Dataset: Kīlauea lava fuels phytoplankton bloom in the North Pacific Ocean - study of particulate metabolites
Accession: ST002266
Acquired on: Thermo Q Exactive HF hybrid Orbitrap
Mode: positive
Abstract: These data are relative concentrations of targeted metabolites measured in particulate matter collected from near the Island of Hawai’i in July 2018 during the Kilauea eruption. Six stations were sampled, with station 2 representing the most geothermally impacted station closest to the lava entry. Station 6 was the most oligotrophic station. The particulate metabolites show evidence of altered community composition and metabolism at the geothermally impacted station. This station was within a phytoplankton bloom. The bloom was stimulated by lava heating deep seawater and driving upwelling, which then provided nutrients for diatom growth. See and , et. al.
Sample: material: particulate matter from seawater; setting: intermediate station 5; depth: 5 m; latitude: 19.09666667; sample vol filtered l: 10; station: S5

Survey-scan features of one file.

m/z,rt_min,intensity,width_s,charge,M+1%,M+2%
161.0961,1.65,3.4e4,3,-,-,-
142.0099,1.65,3.7e4,7,-,-,-
107.0495,1.65,3.5e4,17,-,-,-
131.9744,1.66,8.0e5,180,-,-,-
157.0859,1.66,7.9e4,49,-,-,-
360.2228,1.66,5.4e4,4,-,-,-
191.9780,1.66,3.6e4,7,-,-,-
303.8838,1.66,2.0e5,149,-,-,-
122.0603,1.66,1.4e5,115,-,-,-
294.1449,1.66,4.9e4,3,-,-,-
121.0650,1.66,3.6e4,17,-,-,-
104.9082,1.66,3.4e4,24,-,-,-
293.9994,1.66,3.2e4,4,-,-,-
160.0228,1.67,6.9e4,11,-,-,-
248.0507,1.67,6.1e4,164,-,-,-
213.2836,1.67,4.7e4,2,-,-,-
214.9000,1.67,4.1e4,2,-,-,-
314.1810,1.67,1.3e5,3,-,-,-
237.1234,1.67,7.5e4,4,-,-,-
245.9155,1.67,3.3e4,29,-,-,-
127.0391,1.67,3.2e4,5,-,-,-
241.1046,1.68,1.6e5,8,-,-,-
319.1364,1.68,1.3e5,3,-,-,-
128.0708,1.68,3.3e4,10,-,-,-
297.1544,1.68,5.8e4,2,-,-,-
239.9168,1.68,3.3e4,2,-,-,-
216.0938,1.69,9.5e4,55,-,-,-
102.0918,1.70,5.1e5,5,1,6,-
94.5469,1.70,2.3e5,15,-,-,-
141.9836,1.70,9.5e4,43,-,-,-
111.5221,1.70,5.7e4,6,-,-,-
135.0805,1.70,5.1e4,35,-,-,-
267.1340,1.70,4.6e4,3,-,-,-
176.9540,1.70,3.4e4,26,-,-,-
101.0965,1.70,3.3e4,9,-,-,-
213.1097,1.70,6.5e4,4,-,-,-
154.9669,1.70,4.0e4,7,-,-,-
161.0961,1.70,3.9e4,19,-,-,-
192.1384,1.70,3.8e4,3,-,-,-
165.0911,1.71,1.6e5,14,-,-,-
